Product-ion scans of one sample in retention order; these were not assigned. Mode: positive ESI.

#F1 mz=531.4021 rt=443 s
101.062 88
123.943 83
135.049 89
136.057 100
167.044 86
193.081 68
217.117 80
238.198 86
262.913 85
279.113 68
290.922 83
291.034 88
302.173 77
311.291 80
336.928 91
367.015 73
381.188 74
382.915 89
388.873 80
443.278 70
453.179 76
471.342 71

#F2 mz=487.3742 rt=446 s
95.083 47
107.967 100
113.063 42
120.968 52
123.038 50
137.136 49
203.020 54
239.138 81
260.887 45
273.892 53
294.904 50
317.139 53
317.217 51
319.184 49
334.867 51
336.888 59
344.931 43
359.278 47
369.203 43
427.227 43
431.263 49
464.171 40

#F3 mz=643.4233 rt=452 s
95.089 20
121.088 13
138.014 19
238.963 20
252.928 13
295.153 16
311.185 12
319.223 16
334.216 13
341.177 100
341.218 18
342.184 35
343.182 16
359.186 12
361.243 14
372.895 12
411.193 18
518.481 15
528.732 12
563.218 16
607.847 24
641.323 15

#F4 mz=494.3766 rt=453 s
111.131 6
155.008 6
156.094 6
173.017 6
176.995 6
195.135 6
219.083 7
226.955 6
260.100 8
267.163 6
270.308 6
297.156 6
322.346 100
323.350 36
324.349 14
340.361 34
403.321 6
420.314 13
421.315 7
434.375 6
437.206 6
477.357 6

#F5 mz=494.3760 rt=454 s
121.099 16
123.111 13
155.011 17
223.093 15
235.129 13
235.258 14
305.036 14
320.191 13
322.346 100
323.346 52
333.884 12
339.226 19
340.356 39
379.134 13
403.481 13
420.319 21
422.328 13
446.215 12
467.740 16
476.352 29
478.201 13
492.368 17

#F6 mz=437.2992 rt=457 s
123.039 14
142.082 20
149.018 13
173.133 17
182.084 16
195.097 13
215.017 15
222.894 13
239.117 15
248.881 16
249.154 13
275.160 14
285.140 16
289.153 14
338.161 12
345.132 16
350.201 12
352.211 16
359.268 14
381.165 15
403.283 100
404.282 42

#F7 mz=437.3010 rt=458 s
121.104 8
147.046 9
159.075 8
163.038 8
175.113 9
203.148 9
221.109 15
262.875 9
267.141 7
277.052 8
278.697 9
279.868 7
281.141 8
293.136 8
311.147 7
323.183 10
331.185 7
349.197 13
380.249 7
403.281 100
404.277 30
435.270 9

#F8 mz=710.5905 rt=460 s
107.969 8
128.974 10
158.961 8
184.068 7
220.938 7
309.205 7
327.155 7
355.223 100
355.296 10
356.223 23
357.218 7
378.332 57
378.401 8
378.918 6
379.232 11
379.336 16
380.171 7
380.238 9
388.300 7
409.307 7
521.804 7
543.779 7

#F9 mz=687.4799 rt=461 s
216.921 11
266.995 13
300.915 11
324.232 9
333.272 10
352.240 10
355.223 100
355.310 16
356.230 29
379.339 12
404.309 21
417.924 9
419.174 10
422.280 9
466.756 9
473.323 9
478.777 10
503.876 9
554.782 9
584.408 12
661.303 10
687.479 16

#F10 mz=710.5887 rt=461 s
182.129 9
200.955 11
220.931 10
286.910 10
288.924 13
353.171 8
354.219 10
355.225 100
356.223 21
357.222 19
378.240 9
378.330 31
378.899 10
379.249 38
379.333 22
380.239 15
383.261 10
403.010 10
424.836 10
443.278 9
476.055 9
658.783 8

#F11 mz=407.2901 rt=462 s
104.108 25
109.095 19
123.118 23
133.056 18
149.024 21
160.922 16
183.121 21
191.064 19
207.095 19
220.934 27
225.920 18
231.061 18
270.920 27
281.170 44
282.172 22
295.148 100
296.153 43
340.095 16
347.864 19
354.863 25
373.313 16
404.428 19

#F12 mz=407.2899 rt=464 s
104.104 16
111.079 13
149.025 16
151.099 13
167.101 15
170.048 13
174.050 14
207.840 20
224.906 19
230.925 14
235.131 13
237.108 19
242.930 16
251.089 15
263.087 15
263.135 19
282.183 15
295.148 100
298.155 14
345.195 14
357.232 16
405.336 14

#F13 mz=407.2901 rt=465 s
105.067 92
139.106 72
149.020 69
162.921 66
199.944 100
206.137 73
216.174 83
224.099 73
275.163 76
291.119 70
291.894 77
292.904 83
295.152 82
296.152 77
303.184 83
323.970 73
327.116 83
330.255 75
349.166 75
350.200 83
366.219 68
405.222 68

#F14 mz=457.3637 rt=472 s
107.092 100
135.118 89
158.962 65
190.095 57
209.079 75
237.142 78
268.874 82
269.178 57
281.077 100
292.897 82
313.281 89
325.164 98
331.145 71
335.997 72
343.196 57
343.879 80
387.205 65
387.285 55
397.249 58
403.309 63
435.522 85
439.218 60

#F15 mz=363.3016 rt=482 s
91.050 4
97.101 4
105.071 4
107.084 5
109.063 13
119.082 7
123.079 10
123.109 4
124.082 6
127.071 7
158.969 5
167.139 5
179.143 100
180.146 12
188.918 4
191.144 4
216.183 4
254.244 4
308.229 8
331.260 6
361.364 4
363.296 7

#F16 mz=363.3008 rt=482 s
95.083 6
97.062 3
105.065 2
107.085 2
109.065 8
109.100 3
119.082 3
121.099 4
122.071 2
123.080 16
129.063 2
133.102 5
135.081 4
151.147 3
161.138 2
179.143 100
180.146 17
193.158 5
194.160 2
235.151 2
289.241 3
331.262 3

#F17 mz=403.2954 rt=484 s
114.916 9
121.100 13
129.065 8
193.122 7
201.085 6
201.124 9
273.148 17
315.112 10
331.205 8
337.213 7
354.879 7
360.290 8
363.291 25
364.298 8
365.286 6
366.306 7
385.271 100
386.275 18
387.277 15
388.375 6
401.182 8
403.293 14

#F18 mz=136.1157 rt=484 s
91.072 7
93.068 11
106.065 24
118.063 11
119.075 8
120.080 34
121.088 100
122.092 9
123.063 4
130.852 3
134.096 18

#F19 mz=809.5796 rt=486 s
198.960 9
226.958 9
235.127 12
265.102 9
299.202 10
301.150 13
304.884 13
385.271 15
385.298 13
403.283 83
406.289 9
419.231 13
425.251 13
427.244 46
428.255 17
429.259 100
431.270 11
646.247 12
672.240 11
771.156 10
773.562 11
807.518 11

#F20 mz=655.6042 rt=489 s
194.946 8
233.083 9
258.923 13
269.066 9
277.147 16
277.174 8
281.892 10
295.146 8
337.097 14
337.162 9
339.284 100
339.339 10
340.292 12
342.286 10
361.155 8
362.844 8
377.311 17
383.262 11
437.909 8
518.494 8
520.249 10
541.205 9

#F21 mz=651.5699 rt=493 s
125.016 11
244.978 15
277.105 11
293.150 10
294.938 11
324.189 12
335.251 10
335.280 10
337.270 100
338.276 34
340.298 12
346.235 11
362.917 11
373.880 15
383.247 11
403.266 12
433.255 10
434.316 11
480.216 11
493.827 11
510.482 11
563.262 10

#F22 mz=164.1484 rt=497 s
91.051 6
105.050 11
107.069 20
120.079 12
121.086 14
131.071 14
132.080 11
134.095 60
135.104 100
136.108 14
148.113 28
149.120 24

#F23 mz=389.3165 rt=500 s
91.054 13
97.063 12
105.069 15
119.086 14
123.079 44
123.117 14
124.085 11
126.006 11
127.036 13
137.097 13
149.122 13
151.142 12
153.132 13
159.118 12
177.128 20
179.142 100
180.150 21
193.165 13
205.159 17
251.179 13
280.195 12
292.207 15

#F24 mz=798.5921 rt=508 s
104.112 8
129.067 7
135.079 8
160.123 7
173.133 9
177.096 7
178.168 7
184.073 100
191.062 7
257.184 7
303.229 6
310.168 6
331.228 11
332.225 9
424.893 6
457.860 8
609.134 7
634.455 8
780.540 7
780.578 11
781.579 7
796.528 6

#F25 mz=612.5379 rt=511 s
97.101 15
177.159 19
179.173 12
190.921 10
195.173 19
196.176 12
216.080 11
239.243 11
240.244 14
251.120 11
257.244 13
274.938 12
287.263 11
297.203 100
298.206 29
299.197 13
307.251 12
319.226 14
367.201 12
378.866 10
410.891 12
610.439 11

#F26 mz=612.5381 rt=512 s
123.116 17
128.953 15
142.105 22
144.104 24
153.162 12
171.062 17
177.161 13
179.059 14
195.178 18
200.952 24
213.179 14
240.238 12
296.094 15
297.207 100
298.213 23
299.217 23
316.080 13
320.305 12
325.210 17
326.324 12
336.128 13
545.125 14

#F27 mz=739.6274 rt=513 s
184.071 12
226.952 14
233.162 8
243.942 10
286.115 8
311.877 9
350.282 10
363.872 11
369.157 8
376.307 8
381.294 100
382.306 17
383.257 14
384.845 8
385.230 9
391.152 10
398.903 11
424.335 8
473.349 10
642.951 8
644.845 11
668.431 9

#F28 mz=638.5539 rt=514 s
109.099 68
125.094 60
158.962 51
174.093 46
175.143 49
177.162 57
195.119 56
197.117 47
200.961 55
259.238 74
265.253 51
266.254 51
279.112 51
279.156 62
297.205 100
319.185 51
333.257 46
334.234 52
384.826 49
567.407 50
583.342 56
636.575 51

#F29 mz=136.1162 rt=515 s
91.052 7
94.064 8
104.051 4
106.064 42
107.070 8
115.053 8
119.071 7
120.081 35
121.088 100
121.950 4
122.092 8
124.076 7
132.078 6
134.095 41

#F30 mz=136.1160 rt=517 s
94.067 7
96.077 11
103.053 7
104.048 8
105.059 5
106.065 21
107.065 9
115.051 7
118.067 6
119.066 7
120.080 58
120.996 3
121.088 100
122.088 8
126.966 6
134.095 12

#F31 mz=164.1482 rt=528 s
103.052 12
106.063 15
106.905 10
107.074 13
111.981 10
115.053 8
120.078 31
121.087 13
122.058 11
122.093 14
134.097 69
135.103 100
135.911 4
136.108 6
137.120 8
146.094 12
147.102 9
148.109 20
149.120 12
150.120 10
162.129 12

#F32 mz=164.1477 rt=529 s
107.071 12
108.056 15
115.051 13
117.068 12
120.085 36
132.080 12
134.096 90
134.887 5
135.103 100
136.072 11
136.107 32
137.127 17
148.109 13
149.117 39
150.117 16

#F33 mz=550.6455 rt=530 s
123.116 60
184.890 99
201.947 73
217.129 100
221.124 63
243.106 66
263.207 84
279.113 54
287.149 96
309.135 60
336.932 58
364.313 63
367.866 57
375.868 61
376.288 76
379.220 57
413.335 60
414.339 58
420.813 55
429.282 90
451.313 64
482.254 76

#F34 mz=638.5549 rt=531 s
135.056 54
150.108 59
151.149 66
158.961 77
163.040 55
175.149 85
195.130 67
197.081 60
226.986 61
264.930 59
268.274 52
277.147 51
279.924 51
295.188 100
296.192 51
381.312 57
388.841 54
497.201 59
523.910 54
533.231 66
575.250 60
635.389 52

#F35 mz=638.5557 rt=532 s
106.962 63
113.093 45
120.985 39
134.998 67
149.128 55
151.146 100
158.965 58
175.143 38
193.156 47
237.068 57
295.193 53
296.194 58
297.201 39
301.221 40
330.884 42
351.195 47
393.004 48
399.254 51
420.906 39
516.818 40
552.257 42
636.482 45

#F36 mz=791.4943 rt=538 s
107.961 64
158.964 59
163.073 79
175.031 69
176.155 60
225.888 52
226.949 65
261.064 56
294.948 59
295.143 51
309.181 56
311.934 72
332.225 68
375.325 57
381.285 52
437.178 61
448.945 79
516.273 53
517.280 100
518.255 71
518.291 87
736.504 52

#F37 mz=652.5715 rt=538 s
103.039 39
107.969 27
158.963 51
162.111 28
166.171 27
199.100 37
207.173 100
208.176 38
213.113 27
225.181 34
226.952 34
235.103 33
235.126 48
237.105 32
243.940 39
244.944 30
307.207 32
309.209 53
367.258 27
369.269 29
530.486 35
650.543 27

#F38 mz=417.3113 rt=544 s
93.070 18
172.110 20
184.895 20
194.932 17
213.034 13
221.073 27
249.141 18
255.108 15
269.135 13
283.103 14
307.220 17
321.268 13
331.272 14
349.184 12
363.300 43
364.286 13
385.269 100
386.274 31
387.254 17
387.286 21
413.270 20
415.293 14

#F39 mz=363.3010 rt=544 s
95.083 13
109.099 12
121.099 12
123.079 71
124.083 14
137.097 11
141.096 11
147.115 18
149.127 13
157.106 12
159.120 12
167.149 10
171.140 10
173.101 12
179.141 100
180.147 12
274.137 11
276.197 19
290.257 12
307.223 29
331.264 27
363.296 21

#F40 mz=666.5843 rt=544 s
130.004 43
148.013 65
153.046 47
174.947 35
216.930 61
244.975 37
258.911 41
293.287 39
297.206 59
298.204 91
367.862 34
417.304 75
418.286 35
461.329 36
482.809 44
517.254 41
520.250 36
540.475 100
541.481 46
559.483 55
559.517 38
604.469 53

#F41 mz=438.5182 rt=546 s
111.041 57
158.967 66
174.902 79
184.892 60
191.095 54
232.910 54
242.282 75
268.307 100
270.325 58
279.129 69
297.136 64
299.143 69
300.238 28
329.246 61
339.310 70
349.203 66
352.674 79
355.253 58
379.201 51
386.267 40
423.229 64
435.140 39

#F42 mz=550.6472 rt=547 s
200.949 100
206.128 75
213.008 59
219.974 51
223.128 53
253.089 52
262.880 65
288.851 52
293.135 30
309.355 33
327.234 57
335.253 54
422.328 40
432.387 42
440.060 47
460.315 48
462.358 72
465.372 72
490.315 31
506.299 39
513.340 42
514.775 48

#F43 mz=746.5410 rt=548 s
90.976 62
158.964 52
200.953 100
202.960 60
226.949 75
243.942 69
252.878 50
268.933 60
294.948 62
336.826 58
336.930 90
362.939 69
404.925 60
406.967 86
506.927 56
544.852 52
551.216 63
554.309 75
564.112 55
639.268 58
657.394 70
669.667 70

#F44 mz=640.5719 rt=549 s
135.005 46
159.140 52
171.104 45
184.884 42
216.931 55
243.943 57
252.884 45
262.250 55
262.871 38
267.274 52
280.260 63
297.207 87
298.212 76
303.149 45
303.183 52
309.138 54
346.926 40
383.090 48
469.205 39
500.487 100
518.498 66
519.486 68

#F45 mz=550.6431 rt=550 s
127.147 71
135.005 74
149.093 62
197.072 68
269.132 55
291.230 62
330.891 88
341.296 64
347.190 79
366.836 56
379.208 79
381.829 89
419.239 86
431.362 85
459.155 59
462.291 64
462.838 52
481.266 59
513.517 68
547.437 61
547.856 100
548.371 61

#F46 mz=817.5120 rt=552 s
200.945 53
243.945 68
259.032 76
270.977 100
276.922 64
287.082 47
294.924 60
311.923 51
342.872 46
406.930 52
407.947 53
428.997 65
451.393 47
473.999 62
515.259 89
543.287 100
613.421 60
635.736 48
693.797 52
752.806 51
755.725 49
761.442 63

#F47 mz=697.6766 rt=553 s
135.112 6
158.962 6
200.954 4
220.940 5
296.992 5
307.157 7
339.146 4
360.324 100
361.158 6
361.325 27
362.323 13
363.083 5
364.285 8
364.856 4
375.173 5
419.141 4
450.903 4
494.281 5
506.331 5
559.818 4
693.472 5
695.560 4

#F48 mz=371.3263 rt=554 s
101.059 57
107.964 18
111.043 100
112.050 12
113.048 14
122.053 18
123.894 6
129.053 97
132.985 18
237.918 16
303.183 11
311.143 12
316.059 10
324.324 12
369.241 12
369.420 11

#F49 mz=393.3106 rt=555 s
121.025 10
149.023 100
149.051 12
150.025 12
151.033 11
159.117 12
167.026 9
169.051 11
179.141 8
223.096 8
236.135 12
274.183 7
281.173 42
282.179 6
283.857 8
327.173 5
340.158 6
360.868 5
362.378 5
362.746 7
391.176 8
391.313 5

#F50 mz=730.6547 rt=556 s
134.998 4
158.969 4
166.085 5
226.968 5
268.946 5
338.303 5
361.288 4
362.333 4
378.918 4
393.294 100
394.297 23
395.306 17
398.758 4
436.806 5
446.328 4
449.218 4
456.844 5
513.273 4
521.317 6
534.403 4
579.894 4
664.444 5

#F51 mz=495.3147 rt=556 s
115.072 67
135.114 87
158.963 90
169.077 90
171.020 59
176.990 100
180.101 77
218.913 67
226.943 49
262.855 95
271.904 80
282.320 62
288.922 98
294.179 84
312.890 71
315.147 56
335.250 84
358.155 67
369.249 66
381.246 75
407.316 87
436.274 57

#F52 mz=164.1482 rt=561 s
67.968 5
105.061 9
106.068 8
119.056 8
119.071 8
120.079 27
121.087 12
123.098 8
128.958 5
134.097 78
135.103 100
135.883 5
136.108 14
141.123 5
146.097 7
148.111 12
148.137 9
149.118 19
149.156 6
150.123 8
162.132 9
164.144 9

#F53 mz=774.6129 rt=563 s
123.038 78
157.105 100
158.959 72
175.956 64
184.073 77
216.918 74
226.952 95
232.908 65
294.931 71
352.883 72
356.075 71
362.934 91
368.893 64
403.276 65
430.920 73
436.956 79
460.816 74
472.847 92
515.811 76
703.606 62
744.420 64
772.469 67

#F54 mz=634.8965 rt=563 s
109.022 17
134.998 18
158.961 22
226.949 100
227.949 22
243.942 15
263.174 14
264.124 22
264.992 16
294.869 14
294.936 17
296.920 17
307.150 17
362.913 13
365.922 14
394.298 14
395.173 13
423.238 14
453.840 17
454.807 18
461.239 12
569.256 13

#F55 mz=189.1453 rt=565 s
122.084 6
133.086 11
133.107 13
134.096 100
135.103 14
136.068 8
145.077 12
146.097 19
147.092 13
147.121 10
148.108 17
149.118 25
150.125 14
151.141 6
159.087 11
161.117 16
163.121 14
174.119 8

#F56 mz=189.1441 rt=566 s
119.075 15
133.082 6
134.095 100
135.101 11
146.098 14
148.113 11
149.118 32
150.123 11
160.103 9
173.113 18
174.128 18
176.086 14

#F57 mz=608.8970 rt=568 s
107.972 13
129.980 11
158.967 13
200.952 100
201.959 16
205.119 13
223.145 11
226.948 12
250.139 12
253.874 15
264.928 13
265.175 15
270.981 11
277.172 13
320.859 30
332.031 12
336.935 16
349.163 16
351.182 11
466.853 13
490.415 14
606.884 13

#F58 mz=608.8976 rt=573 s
148.965 18
193.125 16
200.954 37
208.094 25
226.951 20
243.946 14
268.940 21
270.974 22
317.910 18
336.929 100
337.932 22
338.974 18
340.247 18
391.291 14
404.923 18
405.901 14
513.992 14
549.372 15
605.426 18
606.347 17
606.388 17
607.355 17

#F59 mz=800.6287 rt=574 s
104.107 42
158.964 50
166.068 68
184.075 100
216.921 56
226.951 58
242.926 43
294.938 45
317.128 50
336.923 53
393.292 83
408.288 42
423.196 46
432.197 45
457.838 42
480.276 47
558.806 42
577.189 51
595.137 46
625.843 42
634.842 58
663.813 41

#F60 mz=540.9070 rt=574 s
135.000 17
158.959 14
171.054 13
184.054 14
184.887 14
200.952 100
201.965 13
226.949 13
243.941 13
259.135 12
264.273 16
265.105 12
276.823 12
287.142 12
293.166 12
299.184 12
310.118 12
336.935 13
367.171 13
414.282 13
453.200 15
539.332 15

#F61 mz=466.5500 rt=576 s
107.967 93
107.982 61
111.112 55
193.933 72
197.246 66
205.152 78
207.098 66
213.168 52
226.947 61
232.910 73
237.102 63
260.964 100
267.122 64
294.306 67
329.171 84
361.269 54
403.318 55
409.295 54
427.272 52
447.288 57
462.163 51
464.407 52

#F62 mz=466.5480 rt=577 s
107.967 66
134.064 80
179.027 58
200.953 54
208.953 49
221.112 61
235.087 56
239.083 75
242.280 76
253.109 73
265.106 69
270.044 69
320.153 87
329.250 63
330.248 73
353.183 51
361.171 100
363.300 49
405.347 58
427.269 61
431.310 56
464.537 62

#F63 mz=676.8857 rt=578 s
132.985 20
200.951 100
201.961 16
216.924 14
220.087 13
226.954 45
252.891 14
268.933 16
270.981 17
310.936 18
316.867 15
336.924 30
350.197 18
362.887 17
369.154 16
403.374 15
468.823 16
470.091 13
476.850 18
516.879 17
557.876 14
675.226 16

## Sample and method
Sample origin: Acropora yongei
Acquired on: maXis
Preparation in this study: Coral tissue extracted in 70% methanol, amitriptyline standard added, methanol blanks on 96-well plates; UPLC C18 with maXis Q-TOF, positive ESI, data-dependent MS/MS.
Sample: extract: 70% methanol; method: C18 UPLC, positive ESI, maXis Q-TOF; material: coral tissue extract
Title: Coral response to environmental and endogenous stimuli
